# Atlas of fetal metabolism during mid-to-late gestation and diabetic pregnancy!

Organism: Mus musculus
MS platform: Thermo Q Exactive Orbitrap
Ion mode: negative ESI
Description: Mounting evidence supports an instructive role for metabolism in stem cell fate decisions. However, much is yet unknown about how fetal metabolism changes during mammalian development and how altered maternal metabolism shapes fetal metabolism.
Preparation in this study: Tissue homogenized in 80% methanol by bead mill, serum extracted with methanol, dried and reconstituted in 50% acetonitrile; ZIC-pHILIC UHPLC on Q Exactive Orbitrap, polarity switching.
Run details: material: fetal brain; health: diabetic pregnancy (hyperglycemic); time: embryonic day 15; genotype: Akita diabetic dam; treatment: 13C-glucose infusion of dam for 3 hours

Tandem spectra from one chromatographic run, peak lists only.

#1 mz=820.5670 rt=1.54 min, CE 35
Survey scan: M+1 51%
strong (>30%): 124.9992 255.2316 281.2471
medium (5-30%): 78.9574 152.9942 163.0148 179.0098 253.2159
weak (<5%): 122.9834 127.0747 181.0256 195.1377 282.2506

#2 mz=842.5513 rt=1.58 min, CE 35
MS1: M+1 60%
strong (>30%): 255.2316 303.2314
medium (5-30%): 78.9573 124.9991 152.9941
weak (<5%): 59.0123 71.0122 122.9834 163.0148 165.0904 168.0412 179.0096 181.0255 191.1058 253.2160 259.2414 279.2313 317.2472

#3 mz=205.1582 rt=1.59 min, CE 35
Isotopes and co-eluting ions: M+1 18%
strong (>30%): 205.1581
weak (<5%): 189.1268

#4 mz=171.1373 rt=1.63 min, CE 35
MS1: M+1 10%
strong (>30%): 171.1374
weak (<5%): 127.0744

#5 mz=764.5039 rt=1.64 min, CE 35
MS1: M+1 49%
strong (>30%): 124.9992 227.2003 253.2160
medium (5-30%): 78.9574 152.9940 163.0149 179.0098 225.1848 255.2318 281.2475 303.2318
weak (<5%): 96.9680 122.9834 140.0101 181.0251

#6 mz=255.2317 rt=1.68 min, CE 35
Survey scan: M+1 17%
strong (>30%): 255.2315
weak (<5%): 255.1396 255.1744 255.3408

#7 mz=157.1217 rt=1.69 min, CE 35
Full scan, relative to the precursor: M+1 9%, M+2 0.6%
strong (>30%): 157.1218
weak (<5%): 157.0717 157.0958 157.1786

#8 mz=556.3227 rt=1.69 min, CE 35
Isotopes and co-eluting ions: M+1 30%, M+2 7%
strong (>30%): 78.9574 152.9942 255.2316
medium (5-30%): 96.9679 124.9991 180.0176 409.2339
weak (<5%): 110.9837 111.9550 136.9991 151.0150 163.0148 167.0097 171.0048 179.0099 238.0834 419.2559 435.2487 464.2754

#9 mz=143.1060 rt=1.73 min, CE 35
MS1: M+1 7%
strong (>30%): 143.1059
weak (<5%): 143.0551 143.0688 143.1507

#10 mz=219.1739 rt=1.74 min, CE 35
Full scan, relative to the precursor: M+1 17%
strong (>30%): 219.1740
weak (<5%): 219.0932 219.1171 219.2100 219.2166 219.2442 219.2672

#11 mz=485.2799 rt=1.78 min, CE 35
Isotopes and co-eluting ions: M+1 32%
strong (>30%): 485.2801
weak (<5%): 53.9184 53.9213 469.2505

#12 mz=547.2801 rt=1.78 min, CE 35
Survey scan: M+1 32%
strong (>30%): 485.2802
weak (<5%): 53.9213

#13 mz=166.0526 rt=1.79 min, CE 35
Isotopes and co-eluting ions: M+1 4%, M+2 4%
strong (>30%): 79.9557 166.0526
medium (5-30%): 68.9942
weak (<5%): 80.9636 150.0084

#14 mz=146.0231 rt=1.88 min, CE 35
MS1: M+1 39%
strong (>30%): 54.5804 78.3611 87.0070 91.2418 102.1071

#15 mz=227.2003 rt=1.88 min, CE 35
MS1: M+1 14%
strong (>30%): 227.2004
weak (<5%): 209.1649

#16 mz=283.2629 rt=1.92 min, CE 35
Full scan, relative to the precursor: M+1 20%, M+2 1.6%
strong (>30%): 283.2627
weak (<5%): 265.2518

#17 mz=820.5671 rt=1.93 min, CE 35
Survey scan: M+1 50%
strong (>30%): 124.9992 255.2315 281.2470
medium (5-30%): 78.9573 152.9941 163.0148 179.0096
weak (<5%): 122.9834 127.0748 181.0253 195.1373 253.2160 254.2187 282.2504 283.2592

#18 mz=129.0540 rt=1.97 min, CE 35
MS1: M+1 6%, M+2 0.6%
strong (>30%): 129.0539
medium (5-30%): 58.9922 68.9941 85.0277 101.0592
weak (<5%): 54.9597 92.8637 126.9416

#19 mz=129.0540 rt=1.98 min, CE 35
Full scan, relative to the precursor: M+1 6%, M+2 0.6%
strong (>30%): 85.0642
weak (<5%): 69.0331 85.0433 86.0674 87.0435 113.0592

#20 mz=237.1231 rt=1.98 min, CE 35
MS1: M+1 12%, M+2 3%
strong (>30%): 237.1231
medium (5-30%): 80.9636 88.0388 89.0420 166.0526 193.1332
weak (<5%): 59.0122 61.0280 68.0490 79.9557 80.9730 90.0452 105.0539 137.0710 147.0437 148.0470 150.1265 164.0698 165.0732 166.1045

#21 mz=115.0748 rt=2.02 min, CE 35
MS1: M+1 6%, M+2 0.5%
strong (>30%): 115.0749
medium (5-30%): 71.0122
weak (<5%): 50.0151 68.9943

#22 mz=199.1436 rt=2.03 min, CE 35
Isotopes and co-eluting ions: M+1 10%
strong (>30%): 181.1330
medium (5-30%): 128.9952
weak (<5%): 58.9922 68.9942 135.0438 182.1363 199.1435

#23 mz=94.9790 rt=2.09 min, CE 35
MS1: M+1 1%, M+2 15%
strong (>30%): 76.9684 94.9789

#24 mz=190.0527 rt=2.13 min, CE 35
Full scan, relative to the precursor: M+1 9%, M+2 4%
strong (>30%): 142.0492 148.0421
medium (5-30%): 57.0330 84.0438 96.0803 98.0594 112.0387 172.1336 190.0525
weak (<5%): 87.0071 114.0910 128.1064 143.0526

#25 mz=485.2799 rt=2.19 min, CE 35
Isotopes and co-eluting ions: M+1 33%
strong (>30%): 485.2802
weak (<5%): 53.9184 53.9214 469.2471

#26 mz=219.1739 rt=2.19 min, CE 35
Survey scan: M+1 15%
strong (>30%): 219.1741
weak (<5%): 219.0780 219.1381 219.2198 219.2590

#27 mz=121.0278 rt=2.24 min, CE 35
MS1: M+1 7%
strong (>30%): 121.0278
medium (5-30%): 93.0330
weak (<5%): 81.9981 108.0200

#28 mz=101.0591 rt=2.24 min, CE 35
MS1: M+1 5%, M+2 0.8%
strong (>30%): 56.9943 60.9916 101.0591
weak (<5%): 61.9866 73.0279 99.0410

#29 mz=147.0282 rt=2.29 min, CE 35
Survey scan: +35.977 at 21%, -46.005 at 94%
strong (>30%): 61.9868 68.9939 87.0071 139.0277 147.0277

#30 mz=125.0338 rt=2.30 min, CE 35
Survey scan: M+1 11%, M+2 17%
strong (>30%): 83.9898 125.0340
medium (5-30%): 56.9790 81.0326 117.9754
